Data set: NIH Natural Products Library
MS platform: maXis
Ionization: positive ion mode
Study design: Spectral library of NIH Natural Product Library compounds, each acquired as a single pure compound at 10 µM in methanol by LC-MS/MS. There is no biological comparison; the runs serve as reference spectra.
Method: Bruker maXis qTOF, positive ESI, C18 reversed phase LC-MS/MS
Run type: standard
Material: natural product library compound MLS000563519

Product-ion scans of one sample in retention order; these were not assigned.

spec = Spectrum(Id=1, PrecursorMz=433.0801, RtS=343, mz=[248.1351, 247.1266, 233.1049, 232.1084, 221.1145, 217.0814, 216.1148, 210.0892, 207.1484, 193.0844, 187.1161, 182.0597, 181.0849, 178.0936, 173.0907, 169.0662, 166.0558, 165.0583, 155.0681, 154.0642, 153.0572, 135.0708], RelativeIntensity=[47, 47, 41, 49, 43, 41, 77, 47, 43, 57, 55, 55, 48, 60, 48, 53, 45, 47, 47, 61, 100, 45])

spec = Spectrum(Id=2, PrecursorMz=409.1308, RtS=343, mz=[406.2032, 346.9596, 343.1332, 250.1740, 196.0382, 184.1117, 182.0865, 161.1011, 154.1982, 101.9464], RelativeIntensity=[100, 80, 65, 72, 67, 41, 85, 93, 11, 76])

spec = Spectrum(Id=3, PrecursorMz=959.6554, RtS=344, mz=[768.6082, 759.0865, 742.3618, 665.8397, 646.3254, 629.9406, 575.6985, 573.7947, 567.2344, 561.7775, 528.9440, 437.0780, 344.1073, 343.1335, 332.9389, 330.9373, 311.1319, 239.0988, 159.0288, 158.9610, 134.9991, 107.9690], RelativeIntensity=[32, 39, 48, 35, 35, 40, 33, 35, 39, 46, 56, 49, 39, 100, 38, 31, 34, 32, 33, 34, 49, 34])

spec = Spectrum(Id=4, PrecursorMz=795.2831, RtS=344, mz=[793.5602, 792.3552, 698.9714, 697.2203, 667.3761, 601.2619, 565.0418, 533.1589, 528.1478, 518.9942, 505.2393, 495.2947, 485.1288, 482.2136, 437.1903, 413.8038, 379.1325, 346.2001, 316.9958, 312.1421, 299.1984, 160.1426], RelativeIntensity=[77, 68, 61, 56, 61, 68, 72, 60, 56, 58, 54, 65, 84, 63, 91, 67, 77, 61, 81, 56, 58, 100])

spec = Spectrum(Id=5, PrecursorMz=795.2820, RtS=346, mz=[793.5603, 793.4930, 792.8596, 791.3080, 728.2437, 640.0565, 625.4479, 620.7084, 552.9066, 532.8649, 515.2468, 508.8426, 469.0447, 452.9437, 438.2022, 437.2029, 389.1733, 387.2243, 342.9969, 306.8481, 301.1364, 295.9061], RelativeIntensity=[52, 61, 39, 50, 39, 43, 45, 77, 61, 52, 61, 57, 39, 64, 66, 64, 55, 71, 48, 61, 70, 100])

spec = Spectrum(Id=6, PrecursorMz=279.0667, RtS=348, mz=[262.1441, 234.1149, 157.0472, 151.1525, 149.0231, 136.9070, 133.0613, 110.9110], RelativeIntensity=[26, 38, 30, 43, 100, 22, 16, 34])

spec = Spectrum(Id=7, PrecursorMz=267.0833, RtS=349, mz=[254.0547, 226.0666, 222.1130, 214.9782, 211.0683, 194.1035, 158.1866, 156.9724, 116.0714, 98.9832], RelativeIntensity=[8, 13, 11, 4, 13, 12, 12, 9, 18, 100])

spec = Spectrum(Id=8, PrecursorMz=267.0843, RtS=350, mz=[251.1409, 248.9383, 237.1301, 225.1338, 215.0978, 200.9254, 158.1841, 155.9243, 148.1165, 136.0602, 105.0278, 98.9837], RelativeIntensity=[10, 11, 8, 8, 10, 8, 10, 13, 12, 10, 12, 100])

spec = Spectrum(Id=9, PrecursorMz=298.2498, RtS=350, mz=[268.3251, 265.0165, 227.1001, 213.2047, 186.2178, 184.2144, 181.1076, 168.9911, 159.1945, 159.1191, 158.1863, 153.1557], RelativeIntensity=[73, 57, 41, 9, 100, 98, 66, 34, 68, 57, 79, 43])

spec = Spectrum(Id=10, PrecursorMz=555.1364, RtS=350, mz=[491.1176, 472.8367, 449.2068, 442.9813, 427.0253, 417.1262, 387.1576, 316.8646, 296.2553, 289.1571, 281.8951, 251.0278, 248.9195, 233.0885, 219.1272, 216.1294, 205.9270, 199.0537, 191.0268, 181.0674, 168.9834, 163.0699], RelativeIntensity=[32, 17, 18, 17, 41, 18, 31, 46, 30, 100, 17, 36, 39, 40, 43, 27, 17, 28, 15, 34, 28, 39])

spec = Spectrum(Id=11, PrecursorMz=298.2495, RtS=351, mz=[287.8438, 263.0015, 255.0768, 228.0035, 197.1151, 186.9036, 186.2190, 181.0577, 162.1231, 158.1861, 133.0772, 112.9575, 104.9482], RelativeIntensity=[52, 69, 38, 17, 65, 71, 100, 96, 38, 79, 83, 92, 67])

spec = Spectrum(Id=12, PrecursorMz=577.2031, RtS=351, mz=[575.3873, 569.1930, 555.3513, 537.0947, 536.2278, 445.1281, 442.7546, 434.8790, 434.2069, 412.8686, 404.0756, 371.1679, 351.1685, 348.1725, 342.9411, 333.1237, 300.8735, 239.9548, 218.9119, 209.0056, 188.0973, 150.0215], RelativeIntensity=[57, 45, 48, 43, 54, 55, 80, 64, 64, 100, 68, 55, 66, 57, 61, 70, 66, 95, 75, 79, 73, 54])

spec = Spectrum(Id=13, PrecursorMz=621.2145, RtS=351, mz=[619.4437, 616.8211, 604.3444, 598.1807, 562.7772, 545.8755, 544.3654, 499.2573, 413.9247, 411.1395, 399.2173, 374.9274, 371.1679, 358.9351, 337.1095, 335.1756, 236.0003, 233.1502, 233.0823, 182.9548, 155.0952, 129.9979], RelativeIntensity=[38, 10, 67, 100, 58, 44, 10, 52, 81, 44, 63, 100, 87, 40, 75, 35, 42, 73, 67, 90, 83, 92])

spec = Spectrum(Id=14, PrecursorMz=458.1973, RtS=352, mz=[343.2695, 342.2564, 287.2046, 286.1991, 279.9602, 276.1201, 261.1394, 233.1534, 231.1338, 230.1347, 228.2037, 179.0989, 177.8412, 176.0938, 175.0890, 174.0753, 172.1364, 158.1166, 157.1269, 132.0690, 116.0645, 102.0551], RelativeIntensity=[19, 83, 36, 49, 16, 21, 18, 17, 18, 100, 18, 21, 19, 17, 18, 39, 25, 36, 21, 16, 20, 31])

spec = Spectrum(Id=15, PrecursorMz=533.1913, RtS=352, mz=[530.3818, 525.0964, 504.2419, 492.1059, 490.7426, 485.2731, 480.2660, 473.2953, 467.1281, 465.0871, 445.2711, 428.7377, 384.8777, 375.0934, 371.1775, 360.3470, 344.3692, 322.0616, 313.0533, 294.8283, 190.1310, 182.9253], RelativeIntensity=[62, 38, 87, 38, 19, 60, 40, 83, 58, 58, 33, 85, 81, 58, 63, 65, 52, 63, 88, 100, 71, 87])

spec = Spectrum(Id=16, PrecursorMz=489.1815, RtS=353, mz=[487.3052, 475.1677, 435.2031, 419.1731, 406.2512, 373.1378, 363.1254, 341.6562, 333.0766, 301.0705, 283.1729, 268.8371, 258.1217, 241.9817, 227.1299, 215.1210, 183.0599, 175.1417, 162.9352, 159.1115, 144.9004, 107.9689], RelativeIntensity=[72, 89, 79, 98, 72, 77, 98, 70, 83, 96, 66, 66, 70, 85, 66, 70, 68, 85, 81, 100, 94, 94])

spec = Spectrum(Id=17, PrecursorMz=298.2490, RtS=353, mz=[236.9217, 228.2351, 204.9314, 200.1136, 167.9190, 158.1886], RelativeIntensity=[43, 55, 54, 100, 43, 64])

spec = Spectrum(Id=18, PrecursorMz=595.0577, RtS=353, mz=[593.3620, 592.5187, 591.4099, 511.1974, 510.1671, 509.1877, 493.2987, 489.1786, 475.8274, 444.1883, 405.1968, 373.1647, 372.1696, 371.1570, 359.2295, 327.9027, 315.2227, 308.8942, 288.9269, 284.9541, 274.9873, 149.0213], RelativeIntensity=[59, 83, 94, 83, 52, 67, 63, 50, 57, 50, 83, 57, 54, 100, 78, 61, 78, 63, 70, 72, 59, 83])

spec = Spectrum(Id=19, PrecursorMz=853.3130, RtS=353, mz=[850.5407, 754.0004, 682.6711, 655.3119, 603.1809, 537.2473, 513.8468, 495.3386, 493.3119, 488.9013, 466.7841, 453.0153, 401.8185, 383.3291, 372.1772, 298.9676, 254.7338, 226.9565, 216.9142, 176.0410, 134.0157, 133.9857], RelativeIntensity=[61, 81, 73, 54, 83, 56, 54, 58, 64, 54, 80, 68, 78, 64, 58, 64, 97, 58, 88, 63, 100, 59])

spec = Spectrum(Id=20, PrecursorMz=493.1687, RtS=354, mz=[491.3503, 490.3403, 420.1764, 419.1693, 390.1436, 385.1470, 384.1481, 383.6606, 358.1404, 342.0097, 290.1483, 268.8829, 246.9702, 209.0893, 204.0805, 190.1475, 180.9415, 180.1393, 157.0846, 146.0768, 128.9518, 96.0810], RelativeIntensity=[74, 100, 51, 47, 45, 51, 45, 49, 53, 43, 51, 43, 46, 48, 55, 45, 55, 58, 58, 63, 44, 42])

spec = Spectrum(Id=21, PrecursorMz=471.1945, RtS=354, mz=[229.1927, 217.1601, 203.1771, 201.1623, 199.1480, 191.1778, 189.1635, 188.1502, 187.1485, 185.1313, 175.1499, 173.1314, 163.1470, 160.1224, 159.1156, 158.1108, 157.1013, 147.1212, 145.0991, 121.0994, 119.0885, 107.0846], RelativeIntensity=[38, 48, 42, 35, 29, 54, 35, 30, 34, 100, 65, 43, 37, 30, 74, 28, 42, 42, 88, 33, 70, 31])

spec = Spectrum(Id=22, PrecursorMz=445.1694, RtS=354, mz=[437.1763, 402.7569, 402.1500, 391.0955, 369.1312, 365.1385, 343.0060, 333.1458, 302.8829, 278.8791, 269.9904, 259.1429, 252.0726, 242.8805, 222.9294, 216.0973, 180.9281, 176.9374, 132.9212, 110.9780], RelativeIntensity=[62, 74, 45, 52, 62, 51, 8, 37, 49, 58, 43, 69, 42, 100, 65, 92, 49, 62, 55, 57])

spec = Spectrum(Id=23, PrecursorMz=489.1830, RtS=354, mz=[454.8219, 437.2277, 437.1819, 435.3155, 419.0756, 383.1745, 245.1563, 231.2096, 225.1338, 203.1341, 198.8010, 179.0644, 171.1168, 170.1029, 158.1090, 145.1028, 141.9094, 131.0896, 124.0874, 123.1138, 119.0855, 107.9669], RelativeIntensity=[50, 58, 100, 51, 55, 60, 67, 53, 65, 52, 55, 58, 64, 56, 59, 60, 53, 52, 59, 58, 65, 57])

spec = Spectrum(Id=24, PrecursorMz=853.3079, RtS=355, mz=[807.9909, 780.2224, 724.7137, 695.0620, 657.4283, 518.2870, 494.3427, 493.3247, 414.2290, 387.1851, 386.1753, 382.2530, 381.3018, 381.2563, 379.2061, 377.2514, 354.2526, 354.2264, 349.0239, 319.2996, 281.1171, 245.1096], RelativeIntensity=[79, 47, 41, 41, 54, 41, 46, 100, 43, 43, 41, 74, 46, 46, 63, 49, 41, 42, 54, 47, 46, 56])

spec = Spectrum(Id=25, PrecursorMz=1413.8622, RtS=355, mz=[956.8622, 943.9928, 853.7831, 853.6668, 779.0497, 711.9808, 600.8275, 578.1652, 511.3687, 494.3286, 493.3312, 474.4568, 474.1317, 429.8885, 422.0143, 404.0840, 401.2604, 371.1530, 327.9930, 310.1129, 305.1003, 94.9625], RelativeIntensity=[16, 21, 16, 14, 14, 11, 17, 21, 14, 25, 100, 15, 12, 15, 16, 13, 11, 12, 12, 13, 19, 12])

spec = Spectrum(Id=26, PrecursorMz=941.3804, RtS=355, mz=[471.3438, 454.3384, 453.3370, 436.3264, 435.3233, 426.3406, 425.3386, 407.3295, 245.1531, 217.1585, 203.1779, 201.1634, 199.1492, 192.1814, 191.1786, 189.1643, 187.1465, 185.1316, 173.1327, 163.1472, 159.1176, 145.0993], RelativeIntensity=[31, 34, 100, 24, 86, 16, 30, 52, 25, 21, 25, 40, 35, 17, 92, 24, 25, 27, 19, 27, 19, 20])

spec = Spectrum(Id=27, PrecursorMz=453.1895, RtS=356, mz=[322.9980, 243.0894, 242.0876, 203.1801, 199.1466, 187.1468, 186.1318, 185.1323, 173.1351, 159.1164, 157.1009, 156.0878, 148.0462, 146.1056, 145.1009, 145.0394, 141.0689, 131.0867, 123.1126, 121.1058, 119.0875, 109.0615], RelativeIntensity=[61, 67, 100, 46, 54, 47, 50, 64, 55, 54, 78, 64, 49, 42, 67, 43, 77, 65, 57, 49, 67, 43])

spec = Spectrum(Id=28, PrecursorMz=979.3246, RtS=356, mz=[929.2851, 513.3003, 512.3067, 511.3006, 510.3086, 509.3005, 475.7232, 463.2690, 446.3890, 445.4098, 439.1458, 436.0298, 390.1158, 371.1509, 351.2583, 348.8676, 315.1838, 289.8126, 263.8060, 233.9899, 190.9414, 129.1168], RelativeIntensity=[4, 5, 5, 18, 45, 100, 4, 4, 4, 6, 4, 4, 4, 8, 4, 5, 4, 4, 5, 4, 4, 4])

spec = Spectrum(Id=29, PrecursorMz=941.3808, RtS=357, mz=[471.3436, 454.3400, 453.3340, 435.3230, 425.3420, 407.3253, 245.1521, 227.1769, 217.1577, 203.1799, 201.1612, 199.1448, 191.1799, 189.1643, 187.1474, 185.1306, 183.1170, 173.1333, 159.1161, 149.1283, 145.1004, 119.0855], RelativeIntensity=[26, 24, 61, 56, 26, 34, 42, 15, 14, 24, 32, 33, 100, 17, 28, 28, 15, 20, 18, 15, 14, 16])

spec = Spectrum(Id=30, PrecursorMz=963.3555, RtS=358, mz=[716.2361, 497.9516, 496.3376, 495.3360, 494.7284, 494.3289, 493.3295, 493.0325, 492.9236, 432.4924, 429.3153, 427.0749, 415.9891, 388.2748, 377.2671, 376.8729, 345.4267, 330.0401, 308.6743, 263.1698, 223.8070, 157.9039], RelativeIntensity=[2, 2, 3, 13, 3, 42, 100, 3, 2, 2, 2, 2, 2, 3, 4, 2, 2, 2, 2, 2, 2, 2])

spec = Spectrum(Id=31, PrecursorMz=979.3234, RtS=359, mz=[868.8477, 720.3380, 718.2242, 590.1189, 511.3140, 511.1845, 511.1440, 510.3055, 509.3025, 507.1606, 504.9533, 492.0932, 482.2706, 439.1423, 407.1667, 373.1728, 371.1587, 188.9174, 164.0423, 132.9879, 113.9987, 107.9649], RelativeIntensity=[14, 16, 18, 17, 18, 18, 14, 37, 100, 18, 14, 15, 21, 20, 15, 14, 22, 13, 14, 15, 14, 16])

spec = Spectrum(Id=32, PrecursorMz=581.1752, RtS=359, mz=[575.1449, 539.8204, 519.2801, 494.3342, 493.4805, 475.1032, 446.8396, 439.2279, 376.2279, 331.8976, 302.7480, 287.1424, 274.1367, 264.9357, 252.7431, 173.0698, 172.0659, 171.0619, 143.1093, 142.0636, 116.0414, 107.9752], RelativeIntensity=[57, 78, 51, 49, 100, 57, 53, 67, 68, 51, 67, 67, 57, 59, 61, 50, 61, 57, 49, 49, 55, 62])

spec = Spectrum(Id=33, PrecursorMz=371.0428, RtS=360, mz=[364.4011, 328.0435, 283.2612, 255.2425, 244.9569, 244.1073, 243.0574, 223.0750, 213.0275, 184.8497, 184.0578, 146.0648, 107.0857], RelativeIntensity=[47, 51, 100, 48, 5, 5, 48, 44, 37, 32, 59, 46, 46])

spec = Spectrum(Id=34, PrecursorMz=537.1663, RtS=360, mz=[498.2579, 495.3307, 494.3274, 493.3325, 481.0692, 477.2354, 371.1587, 334.2512, 331.1654, 303.1544, 290.0670, 287.1551, 266.1356, 243.9518, 219.0977, 217.0961, 216.1031, 205.0426, 165.0686, 156.0760, 155.0639, 129.9868], RelativeIntensity=[61, 84, 100, 77, 55, 60, 92, 71, 73, 62, 69, 61, 65, 58, 48, 66, 75, 60, 73, 57, 65, 48])

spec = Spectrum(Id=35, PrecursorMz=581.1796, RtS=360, mz=[579.1036, 578.3806, 569.3220, 543.1733, 486.1244, 372.0086, 371.1492, 301.1708, 298.0944, 281.1538, 269.1212, 259.1173, 243.1101, 240.9180, 222.1189, 215.0911, 199.0874, 195.1169, 173.0174, 155.0681, 152.0985, 105.0666], RelativeIntensity=[70, 66, 62, 75, 62, 74, 64, 89, 70, 100, 85, 64, 60, 66, 72, 98, 87, 75, 75, 75, 91, 62])

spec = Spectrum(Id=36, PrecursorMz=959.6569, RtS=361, mz=[945.0779, 803.2946, 787.1699, 719.3708, 691.2938, 680.7537, 629.1962, 609.3803, 546.1179, 538.2673, 493.3280, 483.1797, 439.1619, 393.2710, 372.1735, 371.1655, 358.1628, 357.1466, 352.1840, 339.2106, 315.1839, 176.0780], RelativeIntensity=[33, 46, 47, 39, 45, 38, 36, 37, 47, 48, 44, 43, 41, 46, 35, 100, 33, 36, 42, 32, 34, 37])

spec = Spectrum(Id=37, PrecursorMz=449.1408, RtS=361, mz=[389.3069, 384.2065, 383.1553, 361.3370, 351.1262, 337.1573, 317.3642, 284.0011, 283.2065, 269.9984, 250.9930, 248.1632, 236.9909, 215.0977, 179.1495, 173.0775, 171.0542, 155.0730, 153.0178, 144.0441, 133.1048, 131.0919], RelativeIntensity=[100, 96, 77, 75, 75, 87, 85, 83, 100, 74, 75, 83, 79, 81, 77, 87, 83, 72, 81, 72, 75, 89])

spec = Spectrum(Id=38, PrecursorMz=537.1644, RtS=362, mz=[535.3853, 535.2701, 526.5342, 498.3465, 496.3758, 493.3229, 452.4776, 441.1274, 425.2626, 374.2112, 372.1581, 371.1644, 340.1203, 301.0015, 268.8698, 242.0529, 232.1334, 226.9441, 217.1048, 215.0919, 200.0996, 176.8818], RelativeIntensity=[43, 65, 28, 35, 27, 42, 32, 45, 36, 47, 51, 46, 41, 39, 34, 55, 41, 37, 30, 100, 39, 32])

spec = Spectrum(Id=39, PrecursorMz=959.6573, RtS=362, mz=[784.6532, 719.3384, 718.3032, 705.3202, 642.4648, 621.8835, 595.2542, 493.3295, 458.8799, 452.9135, 425.1187, 389.1768, 371.1642, 357.1991, 357.1474, 288.9356, 281.0568, 260.9528, 217.1194, 187.1105, 158.9709, 134.9989], RelativeIntensity=[37, 36, 37, 35, 52, 44, 44, 38, 43, 35, 44, 34, 64, 37, 100, 43, 33, 35, 33, 38, 36, 50])

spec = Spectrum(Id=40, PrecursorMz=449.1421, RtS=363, mz=[447.2976, 437.1860, 423.1718, 422.2265, 419.3687, 419.1923, 372.1695, 371.1680, 339.1665, 337.1647, 324.2225, 313.0743, 291.0098, 288.1547, 279.1282, 259.9282, 247.0826, 238.8924, 236.9951, 167.1976, 115.9598, 102.8728], RelativeIntensity=[63, 100, 68, 75, 65, 68, 70, 75, 87, 65, 67, 63, 62, 62, 73, 57, 58, 77, 78, 95, 65, 72])

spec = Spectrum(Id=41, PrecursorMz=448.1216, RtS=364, mz=[437.1909, 420.1801, 419.1826, 405.1846, 402.1696, 401.1637, 388.2597, 388.1487, 383.1582, 371.1718, 365.1399, 323.2234, 302.0035, 291.0132, 273.0072, 272.0872, 229.1377, 208.1290, 182.9629, 157.0720, 143.0353, 140.0754], RelativeIntensity=[46, 47, 100, 60, 51, 36, 58, 42, 53, 50, 64, 53, 36, 67, 53, 36, 81, 75, 68, 49, 74, 51])

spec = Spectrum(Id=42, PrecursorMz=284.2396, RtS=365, mz=[270.0817, 268.0742, 240.0735, 239.0690, 238.0663, 226.0478, 225.0569, 210.0688, 194.0700, 193.9231, 186.1317, 184.0359, 179.9895, 166.0749, 138.0343, 137.0229, 129.0738, 129.0408, 121.0663, 108.0227, 106.0726, 97.0706], RelativeIntensity=[31, 38, 37, 100, 35, 30, 74, 37, 32, 36, 34, 44, 38, 31, 47, 39, 38, 46, 33, 31, 29, 35])

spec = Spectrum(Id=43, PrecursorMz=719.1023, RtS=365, mz=[716.8583, 716.4566, 715.4393, 702.0259, 527.1826, 526.7211, 507.8279, 495.3473, 421.2292, 410.8935, 384.2219, 374.1725, 373.1223, 372.1541, 371.1597, 357.1445, 344.8716, 329.8516, 240.9054, 232.0757, 190.0842, 165.0812], RelativeIntensity=[35, 25, 28, 25, 23, 25, 27, 30, 39, 24, 27, 26, 33, 23, 100, 27, 42, 24, 30, 27, 35, 26])

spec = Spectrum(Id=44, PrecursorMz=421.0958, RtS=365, mz=[419.1772, 365.1497, 351.1874, 328.1766, 322.1535, 321.1499, 297.2700, 284.1249, 273.0139, 222.0802, 222.0564, 221.0522, 204.1458, 203.0427, 194.2281, 185.1230, 164.9969, 149.0237, 146.9849, 142.9616, 131.0007, 120.9657], RelativeIntensity=[39, 35, 33, 32, 39, 99, 42, 52, 40, 35, 44, 100, 33, 88, 31, 35, 34, 36, 76, 32, 48, 46])

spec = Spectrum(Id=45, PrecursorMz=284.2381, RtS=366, mz=[267.0509, 252.7555, 242.0901, 239.0740, 237.9613, 138.1248, 125.0514, 95.0866], RelativeIntensity=[83, 9, 19, 93, 100, 59, 85, 87])

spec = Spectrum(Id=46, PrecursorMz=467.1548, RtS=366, mz=[437.1776, 421.1885, 420.1721, 419.1723, 401.1805, 384.1557, 383.1537, 367.1262, 366.1440, 365.1461, 319.2248, 308.1706, 302.2112, 289.1387, 269.1962, 225.1307, 210.0314, 197.9796, 193.1092, 154.9763, 151.1230, 97.0020], RelativeIntensity=[52, 61, 46, 68, 100, 62, 59, 52, 46, 52, 52, 59, 52, 61, 49, 83, 54, 58, 49, 52, 70, 52])

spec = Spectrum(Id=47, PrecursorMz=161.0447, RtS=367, mz=[146.0671, 145.0665, 144.0846, 134.1009, 132.0609, 131.0477, 128.0651, 119.0448, 115.0507], RelativeIntensity=[45, 43, 46, 49, 61, 100, 40, 40, 41])

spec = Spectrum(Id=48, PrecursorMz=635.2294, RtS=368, mz=[633.2914, 632.3452, 618.4092, 525.1649, 517.1184, 512.0303, 501.1405, 475.8578, 453.1170, 379.0044, 371.1760, 358.1477, 357.1421, 353.8330, 343.2142, 313.2043, 309.1776, 299.0502, 288.1108, 218.9444, 151.9536, 108.9930], RelativeIntensity=[71, 61, 39, 57, 56, 39, 34, 40, 47, 71, 76, 51, 100, 50, 63, 56, 47, 57, 47, 59, 57, 60])

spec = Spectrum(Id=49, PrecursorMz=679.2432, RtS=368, mz=[677.4445, 661.4298, 639.4820, 628.3625, 559.3644, 503.2725, 420.1802, 388.1449, 384.8660, 372.1581, 371.1600, 366.1316, 365.1497, 365.1231, 365.0584, 357.1503, 355.1408, 331.1760, 276.2098, 237.9675, 214.9051, 118.9146], RelativeIntensity=[39, 39, 49, 43, 100, 55, 41, 39, 48, 43, 40, 46, 49, 51, 39, 39, 55, 51, 44, 54, 56, 37])

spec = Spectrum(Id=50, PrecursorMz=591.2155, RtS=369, mz=[588.4275, 527.4069, 437.1819, 436.9655, 427.0540, 419.1611, 391.9303, 385.1629, 375.8378, 375.1475, 373.9342, 371.1568, 366.1546, 365.1358, 329.0499, 317.1693, 315.6718, 315.1486, 282.2728, 252.8917, 241.0106, 156.9474], RelativeIntensity=[37, 26, 50, 40, 40, 31, 45, 35, 29, 44, 39, 43, 30, 45, 24, 26, 43, 100, 31, 60, 25, 48])

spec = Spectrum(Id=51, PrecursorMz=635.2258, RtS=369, mz=[633.6172, 633.3517, 631.3998, 628.7770, 562.9147, 555.3378, 519.1165, 515.3188, 514.0049, 498.1289, 448.0812, 419.1815, 407.0901, 371.1690, 366.1393, 365.1282, 357.1346, 301.9346, 287.0613, 240.9190, 218.0414, 153.1261], RelativeIntensity=[70, 59, 59, 56, 63, 54, 61, 76, 83, 56, 89, 65, 70, 81, 63, 78, 67, 69, 70, 67, 100, 78])

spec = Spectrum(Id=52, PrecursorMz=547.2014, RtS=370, mz=[547.1974, 514.8083, 508.2543, 481.2657, 471.7595, 454.9533, 435.9508, 431.9168, 420.2292, 414.1073, 365.1345, 357.1428, 353.1632, 334.1200, 333.1376, 319.9471, 318.9510, 317.2047, 305.1419, 275.8262, 209.0835, 209.0432], RelativeIntensity=[49, 52, 53, 38, 66, 66, 60, 51, 47, 35, 43, 52, 68, 40, 100, 40, 44, 38, 45, 38, 66, 57])

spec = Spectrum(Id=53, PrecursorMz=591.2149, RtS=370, mz=[589.4658, 588.4273, 554.2922, 542.3801, 472.9794, 377.9009, 372.1734, 371.1950, 371.1594, 365.1383, 314.0925, 311.2950, 305.1767, 294.9685, 199.0817, 152.9710, 148.9193], RelativeIntensity=[53, 68, 53, 48, 8, 8, 47, 90, 95, 53, 66, 63, 71, 100, 47, 60, 44])

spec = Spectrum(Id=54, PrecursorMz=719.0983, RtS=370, mz=[677.0872, 649.4562, 569.1078, 562.9712, 540.0742, 443.8989, 421.2375, 420.8659, 376.2545, 374.1727, 373.1724, 372.1729, 371.1687, 368.9743, 339.8707, 249.1392, 216.9230, 207.0967, 185.0445, 144.9508, 138.9635, 135.0039], RelativeIntensity=[37, 38, 38, 39, 39, 35, 35, 56, 38, 40, 43, 45, 100, 35, 40, 44, 45, 35, 34, 53, 43, 35])

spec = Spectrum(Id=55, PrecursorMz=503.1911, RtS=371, mz=[500.3521, 460.1683, 423.1226, 419.1648, 414.1233, 381.0956, 371.9276, 371.1674, 369.1615, 365.1355, 322.2258, 307.8421, 288.0027, 284.9339, 280.8933, 278.9486, 275.0565, 273.1651, 233.1138, 231.0641, 219.0386, 132.0872], RelativeIntensity=[73, 71, 59, 84, 65, 67, 65, 84, 57, 80, 76, 96, 82, 65, 84, 90, 82, 96, 76, 67, 82, 100])

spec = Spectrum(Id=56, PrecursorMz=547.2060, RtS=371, mz=[545.3969, 545.2017, 544.3052, 501.0869, 469.3244, 464.2932, 461.2662, 424.7987, 372.1656, 371.1595, 362.9167, 343.1292, 335.1975, 333.1383, 283.1695, 281.1702, 271.0377, 244.0080, 239.2001, 144.0679, 138.9025, 128.9517], RelativeIntensity=[80, 82, 76, 68, 92, 66, 52, 100, 62, 90, 96, 78, 58, 60, 56, 70, 98, 60, 46, 80, 88, 78])

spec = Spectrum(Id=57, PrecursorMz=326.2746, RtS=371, mz=[324.1257, 307.1232, 293.1084, 283.1192, 282.1188, 267.0939, 266.0801, 241.0877, 238.0963, 221.0610, 204.0263, 187.2140, 186.2189, 185.0444, 171.0177, 167.0818, 135.0244, 128.0583, 125.9343, 105.0706, 102.0146, 99.0473], RelativeIntensity=[51, 51, 84, 62, 55, 65, 100, 80, 84, 47, 56, 73, 65, 62, 84, 76, 69, 65, 64, 64, 82, 69])

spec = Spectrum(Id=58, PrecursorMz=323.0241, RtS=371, mz=[293.0709, 291.0936, 282.1146, 281.1165, 279.1020, 275.2083, 268.0967, 267.0914, 266.0929, 265.0849, 250.0699, 238.0952, 233.0565, 224.0840, 223.0774, 222.0623, 221.0610, 219.0857, 208.0816, 205.0652, 186.2240, 166.0749], RelativeIntensity=[12, 15, 11, 100, 15, 11, 15, 15, 32, 24, 14, 31, 13, 14, 11, 18, 11, 15, 15, 14, 20, 15])

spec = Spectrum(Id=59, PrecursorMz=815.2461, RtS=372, mz=[689.9861, 628.7765, 552.2977, 544.6349, 537.1225, 522.7957, 522.1406, 482.2350, 457.1463, 455.0465, 446.2585, 407.2264, 399.1896, 371.1534, 357.1523, 349.8384, 343.2067, 315.6892, 267.1232, 264.9288, 260.9013, 217.0021], RelativeIntensity=[64, 57, 81, 67, 57, 67, 64, 100, 48, 60, 57, 90, 98, 66, 83, 52, 62, 78, 90, 81, 48, 69])

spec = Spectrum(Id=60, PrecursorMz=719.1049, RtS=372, mz=[716.9383, 678.0920, 675.4720, 549.8541, 457.9466, 439.1313, 396.2247, 389.1806, 385.1822, 379.1864, 378.1910, 374.1571, 372.1691, 371.1622, 368.8633, 365.1343, 315.0353, 274.8024, 243.9422, 240.9332, 178.8885, 133.9857], RelativeIntensity=[15, 16, 15, 14, 18, 18, 17, 15, 18, 16, 17, 13, 42, 100, 16, 16, 17, 12, 14, 17, 15, 21])

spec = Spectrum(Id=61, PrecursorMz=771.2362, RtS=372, mz=[769.4825, 685.3813, 680.2238, 666.7739, 553.0743, 523.2827, 518.4860, 503.1652, 493.3206, 459.2082, 442.3026, 371.1677, 317.1301, 302.9242, 293.1663, 229.1078, 224.9157, 193.0814, 177.1173, 171.0672, 115.1318, 107.9689], RelativeIntensity=[87, 74, 64, 66, 64, 69, 70, 87, 75, 66, 89, 82, 62, 67, 67, 64, 95, 66, 84, 93, 67, 100])

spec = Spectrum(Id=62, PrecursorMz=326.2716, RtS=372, mz=[324.1321, 295.0986, 288.9292, 285.9395, 284.1184, 282.1197, 281.1271, 238.0874, 235.1178, 231.0734, 223.0632, 209.1038, 187.0757, 186.2221, 184.2037, 179.0031, 148.0003, 145.1066, 127.8940, 119.0905, 116.9070, 115.9620], RelativeIntensity=[54, 36, 36, 33, 37, 54, 33, 41, 41, 41, 47, 76, 34, 100, 48, 31, 46, 35, 36, 38, 32, 38])

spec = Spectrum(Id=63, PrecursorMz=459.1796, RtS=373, mz=[457.3595, 405.1971, 405.1690, 391.1979, 381.1970, 375.1982, 372.1573, 371.1528, 349.2099, 348.1470, 346.8818, 324.8072, 309.0239, 298.3246, 248.9007, 231.2096, 221.1914, 189.0842, 188.0620, 137.0557, 112.8455, 95.0886], RelativeIntensity=[82, 48, 74, 70, 68, 76, 98, 78, 64, 64, 90, 100, 70, 58, 70, 58, 56, 58, 92, 68, 68, 48])
